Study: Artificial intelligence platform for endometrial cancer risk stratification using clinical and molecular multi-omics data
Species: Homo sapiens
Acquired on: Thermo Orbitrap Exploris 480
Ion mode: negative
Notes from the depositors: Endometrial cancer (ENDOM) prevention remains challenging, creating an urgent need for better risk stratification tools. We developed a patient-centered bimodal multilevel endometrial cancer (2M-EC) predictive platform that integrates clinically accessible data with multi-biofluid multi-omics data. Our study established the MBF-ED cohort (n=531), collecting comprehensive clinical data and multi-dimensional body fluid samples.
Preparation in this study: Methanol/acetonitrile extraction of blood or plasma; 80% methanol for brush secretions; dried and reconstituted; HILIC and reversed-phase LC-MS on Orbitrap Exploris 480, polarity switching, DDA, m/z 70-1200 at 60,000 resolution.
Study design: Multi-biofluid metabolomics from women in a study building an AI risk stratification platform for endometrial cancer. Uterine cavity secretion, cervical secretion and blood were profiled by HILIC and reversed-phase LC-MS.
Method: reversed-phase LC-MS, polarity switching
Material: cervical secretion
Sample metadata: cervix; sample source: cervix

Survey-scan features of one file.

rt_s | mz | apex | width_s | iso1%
52 | 231.135 | 8.4e5 | 3 | -
52 | 99.009 | 7.3e5 | 5 | -
52 | 565.047 | 6.6e5 | 6 | -
52 | 258.146 | 5.9e5 | 3 | -
52 | 347.039 | 4.9e5 | 5 | -
52 | 634.524 | 2.8e5 | 6 | -
52 | 229.156 | 2.8e5 | 8 | -
52 | 141.868 | 2.3e5 | 5 | -
52 | 128.892 | 1.8e6 | 2 | -
52 | 302.746 | 3.7e5 | 5 | -
52 | 234.869 | 3.3e5 | 11 | -
52 | 104.035 | 3.0e5 | 8 | -
52 | 102.020 | 2.6e5 | 12 | -
52 | 329.183 | 2.4e5 | 3 | -
52 | 202.918 | 2.3e5 | 14 | -
53 | 165.837 | 5.1e5 | 8 | -
53 | 440.680 | 4.5e5 | 4 | -
53 | 346.728 | 4.4e5 | 3 | -
53 | 217.930 | 3.7e5 | 4 | -
53 | 810.396 | 3.6e5 | 4 | -
53 | 636.520 | 3.4e5 | 6 | -
53 | 298.752 | 2.6e5 | 5 | -
53 | 514.612 | 2.6e5 | 5 | -
53 | 366.057 | 2.4e5 | 9 | -
54 | 128.892 | 2.2e6 | 5 | -
54 | 136.892 | 1.7e6 | 7 | -
54 | 300.049 | 5.8e5 | 20 | -
54 | 134.018 | 5.2e5 | 14 | -
54 | 280.020 | 2.9e5 | 6 | -
54 | 233.908 | 2.8e5 | 6 | -
54 | 160.838 | 2.7e5 | 5 | -
54 | 377.071 | 2.5e5 | 5 | -
54 | 221.012 | 2.4e5 | 3 | -
54 | 87.009 | 2.7e6 | 3 | -
54 | 96.960 | 2.1e6 | 11 | -
54 | 165.040 | 1.6e6 | 11 | -
54 | 155.866 | 9.1e5 | 9 | -
54 | 110.985 | 8.5e5 | 9 | -
54 | 289.033 | 6.0e5 | 19 | -
54 | 264.041 | 3.5e5 | 9 | -
54 | 193.035 | 3.5e5 | 7 | -
54 | 203.992 | 3.1e5 | 6 | -
54 | 243.968 | 3.0e5 | 15 | -
54 | 590.542 | 2.8e5 | 6 | -
54 | 136.033 | 2.4e5 | 6 | -
54 | 539.165 | 2.2e5 | 7 | -
55 | 130.889 | 2.4e6 | 9 | 17
55 | 168.836 | 1.2e6 | 11 | -
55 | 171.006 | 9.9e5 | 12 | -
55 | 154.928 | 7.5e5 | 11 | -
55 | 243.027 | 3.5e5 | 18 | -
55 | 404.104 | 2.9e5 | 5 | -
55 | 229.012 | 2.9e5 | 16 | -
55 | 212.887 | 2.5e5 | 8 | -
56 | 170.833 | 2.0e6 | 11 | -
56 | 154.062 | 1.1e6 | 11 | -
56 | 187.861 | 4.4e5 | 10 | -
56 | 153.869 | 1.4e6 | 9 | -
56 | 264.781 | 7.9e5 | 12 | -
56 | 182.930 | 7.0e5 | 8 | -
56 | 316.981 | 6.2e5 | 13 | -
56 | 174.829 | 5.6e5 | 9 | -
56 | 135.895 | 5.0e5 | 8 | -
56 | 204.825 | 3.4e5 | 10 | -
56 | 320.742 | 3.4e5 | 10 | -
56 | 315.884 | 2.5e5 | 9 | -
56 | 136.918 | 2.4e5 | 6 | -
57 | 144.870 | 2.0e6 | 10 | -
57 | 148.864 | 7.7e5 | 10 | -
57 | 260.787 | 7.2e5 | 11 | -
57 | 184.927 | 3.9e5 | 8 | -
57 | 322.739 | 3.6e5 | 9 | -
57 | 309.102 | 3.2e5 | 8 | -
57 | 266.778 | 2.8e5 | 13 | -
57 | 292.827 | 2.6e5 | 9 | -
57 | 219.969 | 2.5e5 | 8 | -
57 | 197.823 | 2.4e5 | 8 | -
58 | 172.830 | 1.1e6 | 11 | -
58 | 155.911 | 7.4e5 | 9 | -
58 | 195.822 | 3.6e5 | 15 | -
58 | 365.135 | 3.2e5 | 10 | -
58 | 156.925 | 3.2e5 | 11 | -
58 | 426.084 | 2.8e5 | 9 | -
58 | 192.023 | 2.6e5 | 7 | -
58 | 459.912 | 2.3e5 | 11 | -
58 | 278.758 | 2.2e5 | 7 | -
58 | 87.009 | 2.8e6 | 5 | -
58 | 116.928 | 2.4e6 | 12 | -
58 | 146.867 | 2.1e6 | 10 | -
58 | 262.784 | 1.2e6 | 10 | -
58 | 174.839 | 1.2e6 | 6 | -
58 | 172.842 | 1.1e6 | 9 | -
58 | 200.922 | 1.0e6 | 17 | -
58 | 173.104 | 9.4e5 | 39 | -
58 | 203.799 | 7.1e5 | 19 | -
58 | 426.022 | 6.6e5 | 16 | -
58 | 157.908 | 6.2e5 | 10 | -
58 | 197.820 | 5.6e5 | 8 | -
58 | 209.030 | 5.3e5 | 7 | -
58 | 209.949 | 3.9e5 | 7 | -
58 | 152.937 | 3.8e5 | 13 | -
58 | 189.858 | 3.8e5 | 9 | -
58 | 195.802 | 3.2e5 | 9 | -
58 | 176.826 | 2.4e5 | 7 | -
58 | 202.828 | 2.3e5 | 8 | -
59 | 184.944 | 6.6e5 | 16 | -
59 | 176.837 | 4.8e5 | 7 | -
59 | 195.799 | 4.4e5 | 9 | -
59 | 110.976 | 3.6e5 | 10 | -
59 | 154.934 | 3.1e5 | 14 | -
59 | 209.961 | 2.9e5 | 9 | -
59 | 228.852 | 2.9e5 | 5 | -
59 | 241.758 | 2.6e5 | 9 | -
59 | 228.976 | 2.4e5 | 15 | -
59 | 116.035 | 2.4e5 | 5 | -
59 | 297.918 | 2.3e5 | 9 | -
60 | 198.925 | 1.4e6 | 19 | -
60 | 146.966 | 8.2e5 | 11 | -
60 | 168.914 | 7.0e5 | 20 | -
60 | 171.889 | 2.2e5 | 10 | -
60 | 222.969 | 1.2e6 | 16 | -
60 | 182.947 | 8.3e5 | 17 | -
60 | 259.130 | 8.0e5 | 7 | -
60 | 277.024 | 7.5e5 | 14 | -
60 | 218.817 | 7.1e5 | 5 | -
60 | 220.814 | 6.3e5 | 5 | -
60 | 146.970 | 4.7e5 | 12 | -
60 | 279.908 | 4.1e5 | 25 | -
60 | 287.747 | 2.4e5 | 6 | -
61 | 170.911 | 4.1e5 | 20 | -
61 | 222.811 | 2.4e5 | 5 | -
62 | 181.838 | 4.6e5 | 13 | -
62 | 171.896 | 2.4e5 | 7 | -
62 | 87.009 | 1.7e6 | 6 | -
63 | 401.953 | 3.9e5 | 32 | -
64 | 113.989 | 1.8e6 | 7 | -
64 | 273.827 | 1.4e6 | 4 | -
64 | 275.824 | 1.2e6 | 4 | -
64 | 116.972 | 1.2e6 | 14 | -
64 | 277.821 | 4.1e5 | 3 | -
64 | 322.856 | 2.4e5 | 5 | -
65 | 219.845 | 2.4e6 | 5 | -
65 | 259.816 | 2.2e6 | 5 | -
65 | 221.842 | 1.4e6 | 5 | -
65 | 258.819 | 4.5e5 | 5 | -
65 | 256.822 | 4.5e5 | 5 | -
65 | 224.966 | 4.3e5 | 16 | -
65 | 178.978 | 4.1e5 | 23 | -
65 | 253.827 | 3.9e5 | 5 | -
65 | 261.813 | 3.9e5 | 4 | -
65 | 223.839 | 3.0e5 | 5 | -
66 | 176.981 | 7.8e5 | 27 | -
66 | 315.833 | 2.9e5 | 6 | -
66 | 333.838 | 2.8e5 | 3 | -
66 | 212.911 | 2.8e5 | 5 | -
66 | 335.835 | 2.5e5 | 3 | -
66 | 112.052 | 7.0e5 | 24 | -
66 | 178.920 | 6.8e5 | 13 | -
67 | 329.016 | 4.1e5 | 19 | -
67 | 101.981 | 3.2e5 | 25 | -
68 | 78.959 | 2.5e6 | 3 | -
68 | 224.999 | 9.9e5 | 23 | -
68 | 171.015 | 6.9e5 | 17 | 14
68 | 231.036 | 3.2e5 | 11 | -
68 | 184.886 | 2.6e5 | 28 | -
68 | 180.917 | 2.3e5 | 9 | -
68 | 171.027 | 2.7e6 | 17 | 6
68 | 197.963 | 7.7e5 | 27 | -
68 | 99.926 | 3.8e5 | 7 | -
68 | 254.034 | 2.2e5 | 7 | -
69 | 174.002 | 8.4e5 | 9 | -
69 | 261.942 | 4.1e5 | 43 | -
70 | 90.028 | 2.0e6 | 3 | -
70 | 386.033 | 6.1e5 | 13 | -
70 | 111.009 | 4.7e5 | 39 | -
70 | 554.123 | 3.4e5 | 7 | -
70 | 599.194 | 3.2e5 | 9 | -
71 | 202.965 | 4.8e5 | 19 | -
72 | 90.028 | 1.4e6 | 7 | -
72 | 124.007 | 1.4e6 | 5 | -
72 | 188.046 | 6.2e5 | 13 | -
72 | 242.101 | 4.9e5 | 11 | -
72 | 193.950 | 3.6e5 | 7 | -
72 | 303.952 | 3.4e5 | 33 | -
72 | 190.043 | 2.6e5 | 13 | -
72 | 220.853 | 2.4e5 | 28 | -
72 | 178.880 | 2.2e5 | 5 | -
72 | 192.958 | 2.2e6 | 35 | -
72 | 212.090 | 1.3e6 | 11 | -
72 | 73.029 | 8.4e5 | 3 | -
72 | 124.015 | 4.4e5 | 10 | -
72 | 134.047 | 4.1e5 | 49 | -
72 | 168.018 | 3.2e5 | 11 | -
72 | 279.034 | 2.9e5 | 7 | -
72 | 224.980 | 2.9e5 | 12 | -
72 | 274.962 | 2.9e5 | 13 | -
72 | 264.032 | 2.2e5 | 13 | -
73 | 194.956 | 7.0e5 | 35 | -
73 | 272.099 | 2.9e5 | 9 | -
74 | 288.076 | 5.9e5 | 10 | -
